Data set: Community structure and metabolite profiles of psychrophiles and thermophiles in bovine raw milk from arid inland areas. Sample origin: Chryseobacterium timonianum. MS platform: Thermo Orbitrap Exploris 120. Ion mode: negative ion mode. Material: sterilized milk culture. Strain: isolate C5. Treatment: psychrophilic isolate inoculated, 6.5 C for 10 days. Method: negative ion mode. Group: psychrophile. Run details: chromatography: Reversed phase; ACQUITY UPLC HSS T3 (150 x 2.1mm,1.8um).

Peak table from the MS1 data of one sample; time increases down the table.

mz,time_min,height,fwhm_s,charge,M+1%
641.093,5.57,3.8e4,7,-,-
621.352,5.57,3.5e4,2,-,-
393.218,5.57,2.8e4,2,-,-
527.114,5.57,2.6e4,6,-,-
606.033,5.57,2.3e4,10,-,-
313.149,5.57,2.3e4,3,-,-
115.040,5.57,2.3e4,3,-,-
692.447,5.57,1.8e4,1,-,-
464.075,5.58,1.0e5,3,-,-
553.179,5.58,8.8e4,29,-,-
406.091,5.58,7.1e4,31,-,-
643.335,5.58,3.7e4,2,-,-
537.381,5.58,3.1e4,5,-,-
397.369,5.58,3.0e4,8,-,-
658.014,5.58,2.8e4,5,-,-
419.234,5.58,2.8e4,2,-,-
242.177,5.58,2.6e4,14,-,-
112.988,5.58,2.4e4,33,-,-
183.030,5.58,2.1e4,3,-,-
623.042,5.58,2.1e4,2,-,-
116.036,5.58,2.0e4,5,-,-
411.219,5.58,3.8e4,2,-,-
519.015,5.58,3.3e4,3,-,-
257.213,5.58,3.3e4,5,-,-
605.132,5.58,2.7e4,4,-,-
144.046,5.58,2.6e4,13,-,-
274.882,5.58,2.4e4,9,-,-
913.201,5.58,2.4e4,3,-,-
439.053,5.58,2.1e4,2,-,-
162.914,5.58,1.6e4,4,-,-
407.187,5.58,1.9e5,3,1,35
455.173,5.58,2.1e4,4,-,-
424.078,5.59,4.6e4,20,-,-
360.085,5.59,3.4e4,24,-,-
483.048,5.59,2.4e4,10,-,-
318.888,5.59,2.2e4,7,-,-
241.181,5.59,2.1e4,3,-,-
196.854,5.59,1.8e4,4,-,-
180.990,5.59,1.7e4,2,-,-
335.052,5.60,6.2e4,3,-,-
481.963,5.60,6.1e4,2,-,-
503.056,5.60,4.9e4,20,-,-
479.965,5.60,3.6e4,3,-,-
827.165,5.60,3.0e4,5,-,-
418.203,5.60,1.9e5,2,1,27
398.059,5.60,6.6e4,21,-,-
522.067,5.60,3.5e4,10,-,-
183.005,5.60,2.2e4,5,-,-
479.018,5.60,1.8e4,3,-,-
437.222,5.61,1.2e5,2,-,-
118.927,5.61,7.0e4,1,-,-
411.147,5.61,2.1e4,2,-,-
405.090,5.61,2.3e5,41,-,-
269.213,5.61,2.2e5,4,1,20
598.046,5.61,6.9e4,27,-,-
424.186,5.61,4.3e4,6,-,-
218.964,5.61,4.3e4,9,-,-
346.178,5.61,4.0e4,2,-,-
591.157,5.61,2.8e4,2,-,-
433.195,5.61,2.6e4,7,-,-
849.601,5.61,2.1e4,4,-,-
355.159,5.61,1.9e4,4,-,-
515.124,5.61,1.7e4,2,-,-
856.663,5.61,1.6e4,3,-,-
579.035,5.62,2.0e5,56,-,-
311.223,5.62,7.4e4,10,-,-
865.184,5.62,3.2e4,3,-,-
334.051,5.62,2.9e4,11,-,-
178.051,5.62,2.2e4,6,-,-
474.223,5.62,2.1e4,1,-,-
603.074,5.62,1.8e4,5,-,-
280.237,5.62,1.6e4,5,-,-
803.565,5.62,2.4e4,7,-,-
586.083,5.62,2.3e4,4,-,-
537.989,5.62,2.2e4,5,-,-
166.051,5.62,1.8e4,1,-,-
423.182,5.62,1.5e5,5,-,-
129.056,5.62,9.5e4,19,-,-
993.210,5.62,3.4e4,3,-,-
929.608,5.62,3.3e4,7,-,-
299.223,5.62,2.9e4,11,-,-
198.005,5.62,2.3e4,5,-,-
685.277,5.62,2.1e4,4,-,-
408.219,5.62,1.9e4,8,-,-
699.499,5.62,1.6e4,3,-,-
453.193,5.63,6.2e4,3,-,-
602.301,5.63,4.6e4,3,1,52
437.198,5.63,2.8e4,3,-,-
824.581,5.63,2.3e4,3,-,-
270.977,5.63,2.3e4,4,-,-
444.212,5.63,2.2e4,5,-,-
497.052,5.63,2.1e4,5,-,-
454.225,5.63,2.0e4,3,-,-
816.577,5.63,1.9e4,2,-,-
763.152,5.63,3.2e4,4,-,-
420.219,5.63,3.1e4,2,-,-
146.962,5.63,2.4e4,5,-,-
155.994,5.63,2.4e4,22,-,-
399.276,5.63,2.1e4,4,-,-
299.099,5.63,2.1e4,6,-,-
458.191,5.63,1.9e4,5,-,-
731.545,5.63,1.9e4,2,-,-
137.987,5.63,1.7e4,4,-,-
385.308,5.63,1.6e4,3,-,-
692.125,5.64,9.5e4,3,1,58
556.294,5.64,4.2e4,4,-,-
577.185,5.64,3.2e4,9,-,-
905.543,5.64,2.7e4,3,-,-
409.246,5.64,2.4e4,9,-,-
497.099,5.64,1.7e4,4,-,-
455.028,5.64,2.0e5,34,-,-
433.237,5.64,5.1e4,6,-,-
419.302,5.64,3.2e4,5,-,-
256.847,5.64,2.9e4,11,-,-
255.197,5.64,2.8e4,5,-,-
889.498,5.64,2.7e4,4,-,-
835.621,5.64,2.2e4,3,-,-
301.000,5.64,2.2e4,5,-,-
730.578,5.64,2.1e4,5,-,-
863.078,5.64,1.9e4,2,-,-
288.045,5.64,1.6e4,5,-,-
396.062,5.65,1.3e5,23,-,-
623.043,5.65,2.2e4,3,-,-
587.331,5.65,2.2e4,3,-,-
930.611,5.65,1.9e4,5,-,-
361.082,5.65,1.8e4,2,-,-
741.546,5.65,1.8e4,3,-,-
342.265,5.65,7.0e4,2,1,25
399.055,5.65,4.0e4,4,-,-
350.041,5.65,2.9e4,5,-,-
459.046,5.65,2.0e4,6,-,-
122.000,5.65,1.9e4,6,-,-
630.174,5.65,1.9e4,4,-,-
125.900,5.66,6.9e4,81,-,-
315.255,5.66,6.3e4,3,-,-
589.124,5.66,2.5e4,3,-,-
743.546,5.66,1.8e4,4,-,-
138.890,5.66,1.8e4,3,-,-
459.204,5.66,1.0e5,2,1,26
473.220,5.66,7.2e4,4,1,32
337.185,5.66,5.8e4,8,1,28
560.311,5.66,3.9e4,10,-,-
697.392,5.66,3.1e4,5,-,-
485.328,5.66,2.7e4,3,-,-
690.140,5.66,1.9e4,4,-,-
977.213,5.67,3.1e4,9,-,-
823.583,5.67,3.0e4,6,-,-
125.025,5.67,2.8e4,9,-,-
648.095,5.67,2.6e4,2,-,-
166.051,5.67,2.1e4,2,-,-
493.119,5.67,6.2e4,2,-,-
453.230,5.67,4.3e4,1,-,-
395.245,5.67,4.1e4,3,-,-
561.025,5.67,3.9e4,28,1,57
256.073,5.67,3.3e4,14,-,-
431.222,5.67,2.8e4,3,-,-
257.070,5.67,2.0e4,6,-,-
849.652,5.67,1.9e4,2,-,-
421.189,5.68,6.5e4,2,-,-
411.160,5.68,6.2e4,2,-,-
773.260,5.68,5.0e4,2,-,-
463.329,5.68,4.5e4,3,-,-
615.354,5.68,4.1e4,3,-,-
451.132,5.68,3.4e4,2,-,-
405.305,5.68,2.5e4,5,-,-
833.318,5.68,1.4e5,2,1,67
815.308,5.68,1.2e5,2,1,62
713.293,5.68,9.5e4,2,1,46
109.005,5.68,6.5e4,32,-,-
438.179,5.68,3.9e4,2,-,-
561.307,5.68,3.6e4,6,-,-
437.244,5.68,3.3e4,2,-,-
929.197,5.68,3.3e4,4,-,-
893.285,5.68,2.9e4,2,-,-
970.630,5.68,2.7e4,8,-,-
239.913,5.68,2.5e4,11,-,-
492.343,5.68,2.3e4,5,-,-
144.920,5.68,2.3e4,9,-,-
473.183,5.68,2.2e4,6,-,-
196.985,5.68,2.1e4,9,-,-
405.232,5.68,1.9e4,2,-,-
367.192,5.68,1.8e4,3,-,-
115.040,5.68,1.6e4,5,-,-
528.088,5.69,2.1e5,3,-,-
278.221,5.69,3.2e4,22,-,-
142.051,5.69,2.7e4,24,-,-
127.898,5.69,2.6e4,9,-,-
597.314,5.69,2.1e4,2,-,-
545.079,5.69,1.8e4,3,-,-
430.977,5.69,1.6e4,4,-,-
471.204,5.69,2.3e5,7,1,36
435.230,5.69,9.3e4,3,1,32
501.071,5.69,9.3e4,3,-,-
583.028,5.69,8.9e4,3,1,36
491.091,5.69,7.2e4,3,-,-
578.313,5.69,4.6e4,2,-,-
660.273,5.69,3.9e4,2,-,-
458.026,5.69,3.8e4,21,-,-
327.255,5.69,3.6e4,11,-,-
605.333,5.69,2.9e4,2,-,-
